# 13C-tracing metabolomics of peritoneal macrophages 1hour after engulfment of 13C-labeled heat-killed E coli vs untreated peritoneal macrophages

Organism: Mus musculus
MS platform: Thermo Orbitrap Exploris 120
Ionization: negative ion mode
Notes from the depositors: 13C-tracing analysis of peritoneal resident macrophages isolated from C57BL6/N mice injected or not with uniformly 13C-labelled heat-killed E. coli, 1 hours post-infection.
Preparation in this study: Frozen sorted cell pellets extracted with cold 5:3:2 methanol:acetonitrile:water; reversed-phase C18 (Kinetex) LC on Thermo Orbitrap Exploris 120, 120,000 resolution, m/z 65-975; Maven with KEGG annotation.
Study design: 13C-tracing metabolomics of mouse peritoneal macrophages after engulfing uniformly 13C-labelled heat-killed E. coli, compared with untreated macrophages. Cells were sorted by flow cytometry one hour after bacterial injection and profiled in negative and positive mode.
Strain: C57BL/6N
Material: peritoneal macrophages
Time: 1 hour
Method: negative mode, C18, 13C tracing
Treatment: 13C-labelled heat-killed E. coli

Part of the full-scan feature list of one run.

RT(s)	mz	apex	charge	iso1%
27	236.971	5.7e5	-	-
27	117.929	2.0e5	-	-
28	194.906	3.3e5	-	-
28	177.968	2.2e5	-	-
28	173.046	1.3e5	-	-
28	126.965	7.5e5	-	-
28	83.025	4.3e5	-	-
28	87.009	1.1e5	-	-
29	83.025	4.7e5	-	-
29	126.965	7.9e5	-	-
30	194.906	4.4e5	-	-
30	117.929	2.2e5	-	-
30	755.398	1.9e5	-	-
30	365.988	1.5e5	-	-
30	342.998	3.7e5	-	-
30	216.854	2.7e5	-	-
30	717.872	1.1e5	2	134
30	754.394	1.1e5	2	117
30	133.014	3.5e5	-	-
30	172.998	3.5e5	2	20
30	345.003	9.8e4	-	-
31	120.032	2.8e5	-	-
31	96.970	2.8e5	-	-
31	351.012	6.7e5	1	12
31	606.075	5.0e5	1	23
31	172.998	4.8e5	2	15
31	117.019	4.7e5	-	-
31	356.993	4.6e5	1	11
31	202.987	4.1e5	1	9
31	391.009	3.8e5	1	17
31	426.998	3.2e5	-	-
31	369.983	3.1e5	-	-
31	302.534	2.8e5	2	25
31	368.985	2.6e5	-	-
31	383.107	2.5e5	-	-
31	166.008	2.5e5	-	-
31	659.068	2.3e5	1	20
31	174.992	2.3e5	-	-
31	444.971	2.1e5	-	-
31	173.996	2.1e5	-	-
31	677.041	2.0e5	-	-
31	333.023	2.0e5	-	-
31	629.135	2.0e5	1	28
31	335.048	2.0e5	1	18
31	408.076	1.7e5	-	-
31	152.986	1.6e5	-	-
31	284.033	1.4e5	-	-
31	697.010	1.3e5	1	47
31	135.021	1.2e5	-	-
31	165.010	1.2e5	-	-
31	313.053	1.2e5	-	-
31	696.011	1.2e5	-	-
31	446.966	9.6e4	-	-
31	354.061	7.8e5	1	13
31	338.989	7.8e5	-	-
31	565.048	4.0e5	1	17
31	215.067	4.0e5	1	10
31	678.039	2.7e5	1	45
31	613.140	1.7e5	-	-
31	273.966	1.7e5	-	-
31	445.968	1.5e5	-	-
31	389.051	9.6e4	-	-
31	338.066	2.6e5	1	13
31	85.029	2.5e5	-	-
31	98.025	2.0e5	-	-
31	247.057	1.4e5	-	-
31	275.089	1.2e5	-	-
31	344.674	9.5e4	-	-
32	558.065	7.8e5	1	18
32	289.996	4.7e5	-	-
32	315.042	2.9e5	-	-
32	381.698	2.8e5	-	-
32	210.029	1.8e5	-	-
32	434.228	1.3e5	-	-
32	471.252	1.2e5	-	-
32	288.998	1.0e5	-	-
32	690.355	1.0e5	-	-
32	351.997	5.0e5	-	-
32	284.911	3.6e5	-	-
32	402.995	1.1e5	-	-
32	268.916	5.6e5	-	-
32	353.995	1.7e5	-	-
32	358.948	9.8e4	-	-
33	461.082	4.2e5	-	-
33	445.978	3.4e5	-	-
33	427.007	3.0e5	-	-
33	477.077	3.0e5	-	-
33	370.979	2.8e5	-	-
33	415.005	1.7e5	-	-
33	282.953	1.6e5	-	-
33	328.937	1.5e5	-	-
33	210.931	1.4e5	-	-
33	429.021	1.3e5	-	-
33	258.038	1.2e5	-	-
33	426.022	1.2e5	-	-
33	339.992	9.4e4	-	-
33	152.002	9.7e5	-	-
33	510.244	9.4e5	-	-
33	151.063	9.4e5	-	-
33	509.241	6.9e5	-	-
33	147.030	6.8e5	-	-
33	356.999	6.6e5	-	-
33	137.028	6.1e5	-	-
33	389.060	5.5e5	-	-
33	354.984	5.3e5	-	-
33	261.073	5.1e5	-	-
33	508.237	2.9e5	-	-
33	289.068	2.8e5	-	-
33	444.980	2.0e5	-	-
33	494.092	2.0e5	-	-
33	510.087	1.9e5	-	-
33	68.014	1.9e5	-	-
33	399.010	1.7e5	-	-
33	505.227	1.6e5	-	-
33	166.966	1.5e5	-	-
33	182.997	1.5e5	-	-
33	188.056	1.5e5	-	-
33	422.061	1.4e5	-	-
33	266.958	1.4e5	-	-
33	204.004	1.3e5	-	-
33	506.230	1.3e5	-	-
33	507.234	1.2e5	-	-
33	422.954	1.2e5	-	-
33	138.890	1.2e5	-	-
33	114.020	1.1e5	-	-
33	218.067	1.1e5	-	-
33	513.251	1.0e5	-	-
33	572.080	9.3e4	-	-
33	266.968	1.0e6	-	-
33	129.019	6.3e5	1	17
33	197.895	5.7e5	1	16
33	422.071	5.3e5	-	-
33	117.019	5.2e5	-	-
33	445.053	4.4e5	-	-
33	282.963	4.2e5	-	-
33	217.083	3.7e5	-	-
33	219.087	3.6e5	-	-
33	289.033	3.2e5	-	-
33	322.045	3.1e5	-	-
33	333.059	3.0e5	-	-
33	346.993	2.6e5	-	-
33	171.041	2.3e5	-	-
33	236.078	2.3e5	-	-
33	173.009	2.1e5	-	-
33	178.884	2.1e5	-	-
33	215.092	2.1e5	-	-
33	187.061	2.1e5	-	-
33	231.087	2.1e5	-	-
33	266.005	2.0e5	-	-
33	207.015	1.9e5	-	-
33	93.021	1.9e5	-	-
33	147.959	1.9e5	-	-
33	116.035	1.8e5	-	-
33	166.975	1.8e5	-	-
33	326.039	1.7e5	-	-
33	192.959	1.7e5	-	-
33	248.053	1.7e5	-	-
33	543.955	1.6e5	-	-
33	201.077	1.6e5	-	-
33	268.983	1.5e5	-	-
33	217.072	1.5e5	-	-
33	478.265	1.5e5	-	-
33	268.870	1.4e5	-	-
33	112.040	1.4e5	-	-
33	364.945	1.2e5	-	-
33	251.989	1.1e5	-	-
33	431.036	1.1e5	-	-
33	271.057	9.5e4	-	-
33	136.044	1.0e6	-	-
33	421.006	8.5e5	1	11
33	244.023	6.9e5	-	-
33	122.976	6.9e5	-	-
33	251.063	5.7e5	-	-
33	640.140	5.6e5	1	24
33	326.989	5.2e5	-	-
33	425.081	4.9e5	1	18
33	216.928	4.3e5	-	-
33	342.060	4.1e5	-	-
33	314.905	3.9e5	-	-
33	193.035	3.7e5	-	-
33	110.985	3.6e5	-	-
33	102.056	3.4e5	-	-
33	225.110	2.7e5	-	-
33	158.925	2.6e5	-	-
33	412.882	2.6e5	-	-
33	208.867	2.6e5	-	-
33	230.007	2.5e5	-	-
33	288.778	2.5e5	-	-
33	159.066	2.3e5	-	-
33	332.059	2.3e5	-	-
33	211.001	2.2e5	-	-
33	267.072	2.0e5	-	-
33	189.864	2.0e5	-	-
33	322.078	1.9e5	-	-
33	213.017	1.9e5	-	-
33	189.052	1.9e5	-	-
33	227.838	1.8e5	-	-
33	87.008	1.7e5	-	-
33	646.695	1.7e5	-	-
33	131.035	1.7e5	-	-
33	287.841	1.6e5	-	-
33	331.055	1.6e5	-	-
33	111.009	1.5e5	-	-
33	274.105	1.5e5	-	-
33	146.867	1.4e5	-	-
33	169.833	1.3e5	-	-
33	539.949	1.3e5	-	-
33	217.108	1.2e5	-	-
33	286.843	1.2e5	-	-
33	186.041	1.1e5	-	-
33	102.020	1.0e5	-	-
33	275.114	1.0e5	-	-
33	249.979	9.9e4	-	-
33	390.900	9.7e4	-	-
33	249.040	9.6e4	-	-
34	112.955	8.6e5	-	-
34	162.842	8.5e5	-	-
34	80.917	8.2e5	-	-
34	105.019	7.7e5	-	-
34	164.840	7.3e5	-	-
34	115.004	7.2e5	-	-
34	140.986	6.7e5	-	-
34	88.040	6.6e5	-	-
34	154.928	6.5e5	-	-
34	347.040	6.2e5	-	-
34	138.980	5.9e5	-	-
34	98.974	5.2e5	-	-
34	167.834	5.2e5	-	-
34	92.928	5.1e5	-	-
34	225.841	3.7e5	-	-
34	231.099	3.7e5	-	-
34	290.088	3.6e5	-	-
34	94.925	3.4e5	-	-
34	188.866	3.2e5	-	-
34	206.870	2.8e5	-	-
34	72.993	2.7e5	-	-
34	351.977	2.6e5	-	-
34	154.975	2.4e5	-	-
34	203.092	2.4e5	-	-
34	98.967	2.4e5	-	-
34	156.925	2.4e5	-	-
34	166.835	2.4e5	-	-
34	326.065	2.4e5	-	-
34	158.939	2.3e5	-	-
34	212.024	2.2e5	-	-
34	236.957	2.1e5	-	-
34	164.838	2.0e5	-	-
34	119.035	1.9e5	-	-
34	367.068	1.9e5	-	-
34	254.913	1.7e5	-	-
34	406.018	1.7e5	-	-
34	144.870	1.6e5	-	-
34	198.893	1.5e5	-	-
34	294.029	1.5e5	-	-
34	338.109	1.5e5	-	-
34	173.082	1.3e5	-	-
34	155.012	1.3e5	-	-
34	406.076	1.3e5	-	-
34	219.062	1.2e5	-	-
34	261.098	1.2e5	-	-
34	460.028	1.2e5	-	-
34	224.843	1.2e5	-	-
34	178.940	1.1e5	-	-
34	160.842	1.1e5	-	-
34	103.004	1.0e5	-	-
34	243.087	9.5e4	-	-
34	111.020	9.4e4	-	-
34	138.971	9.4e4	-	-
34	87.009	5.5e5	-	-
34	350.109	5.4e5	-	-
34	165.040	5.2e5	-	-
34	183.016	4.2e5	-	-
34	137.987	3.7e5	-	-
34	342.000	3.6e5	-	-
34	173.057	3.3e5	-	-
34	287.052	3.2e5	-	-
34	161.046	2.9e5	-	-
34	243.968	2.9e5	-	-
34	95.952	2.7e5	-	-
34	178.894	2.6e5	-	-
34	226.012	2.6e5	-	-
34	166.837	2.3e5	-	-
34	304.061	2.2e5	-	-
34	309.087	2.2e5	-	-
34	260.089	1.8e5	-	-
34	379.972	1.8e5	-	-
34	302.055	1.8e5	-	-
34	179.056	1.8e5	-	-
34	124.991	1.6e5	-	-
34	445.016	1.5e5	-	-
34	293.992	1.4e5	-	-
34	187.072	1.1e5	-	-
34	163.025	1.1e5	-	-
34	144.030	1.0e5	-	-
34	247.094	7.8e5	-	-
34	153.869	7.5e5	-	-
34	404.053	5.8e5	-	-
34	137.892	4.1e5	-	-
34	226.996	3.4e5	-	-
34	352.082	3.3e5	-	-
34	245.114	3.2e5	-	-
34	92.034	2.9e5	-	-
34	311.094	2.3e5	-	-
34	157.062	1.9e5	-	-
34	273.098	1.7e5	-	-
34	205.072	1.6e5	-	-
34	99.926	1.3e5	-	-
34	255.088	9.1e4	-	-
34	165.019	9.7e5	-	-
34	133.992	8.9e5	-	-
34	166.018	7.8e5	-	-
34	110.976	7.4e5	-	-
34	155.866	5.1e5	-	-
34	366.104	3.3e5	-	-
34	155.002	1.8e5	-	-
34	321.966	1.8e5	-	-
34	130.051	1.5e5	-	-
34	218.035	1.5e5	-	-
34	383.966	1.4e5	-	-
34	198.918	1.3e5	-	-
34	196.028	1.2e5	-	-
34	304.034	1.2e5	-	-
34	426.035	1.1e5	-	-
34	154.869	1.0e5	-	-
35	167.021	8.9e5	-	-
35	140.012	5.8e5	-	-
35	168.043	2.5e5	-	-
35	126.905	2.4e5	-	-
35	237.989	1.7e5	-	-
35	356.089	4.4e5	-	-
35	542.010	2.3e5	-	-
35	351.073	2.0e5	-	-
35	211.929	1.5e5	-	-
35	347.053	1.5e5	-	-
35	197.808	1.2e5	-	-
35	355.086	1.0e5	-	-
35	191.067	3.4e5	-	-
35	404.014	1.7e5	-	-
35	161.009	1.5e5	-	-
35	411.732	1.3e5	-	-
35	218.078	1.2e5	-	-
35	466.015	1.2e5	-	-
35	184.986	9.5e5	-	-
35	189.004	5.4e5	-	-
35	205.083	5.2e5	-	-
35	232.094	3.5e5	-	-
35	309.109	1.6e5	-	-
36	175.072	5.5e5	-	-
36	217.003	5.3e5	-	-
36	179.056	3.2e5	-	-
36	242.027	2.5e5	-	-
36	161.057	2.2e5	-	-
36	288.929	2.0e5	-	-
36	246.110	1.8e5	-	-
36	202.083	1.4e5	-	-
36	234.976	7.3e5	1	6
36	214.049	4.5e5	-	-
36	285.989	3.9e5	-	-
36	216.099	3.6e5	-	-
36	471.071	3.2e5	-	-
36	182.013	2.5e5	-	-
36	243.966	2.4e5	-	-
36	189.088	2.3e5	-	-
36	196.112	2.3e5	-	-
36	181.966	1.5e5	-	-
36	159.078	1.5e5	-	-
36	107.045	1.5e5	-	-
36	201.026	1.1e5	-	-
36	177.968	9.3e4	-	-
36	251.071	9.2e4	-	-
36	662.102	9.9e5	1	24
36	74.025	8.1e5	-	-
36	102.056	5.1e5	1	14
36	221.984	5.1e5	-	-
36	249.022	4.9e5	-	-
36	316.117	4.8e5	-	-
36	242.080	3.5e5	-	-
36	202.048	2.8e5	-	-
36	106.069	2.8e5	-	-
36	540.054	2.7e5	-	-
36	91.050	2.5e5	-	-
36	76.031	2.5e5	-	-
36	274.141	2.3e5	-	-
36	260.023	2.1e5	-	-
36	427.103	2.0e5	-	-
36	271.004	1.9e5	-	-
36	381.110	1.8e5	-	-
36	113.036	1.6e5	-	-
36	292.072	1.6e5	-	-
36	584.155	1.6e5	-	-
36	760.079	1.5e5	-	-
36	354.072	1.3e5	-	-
36	243.039	1.3e5	-	-
37	118.051	1.0e6	-	-
37	235.974	8.8e5	-	-
37	83.025	5.2e5	-	-
37	384.088	3.9e5	-	-
37	235.076	3.5e5	-	-
37	497.172	3.1e5	-	-
37	174.088	2.7e5	-	-
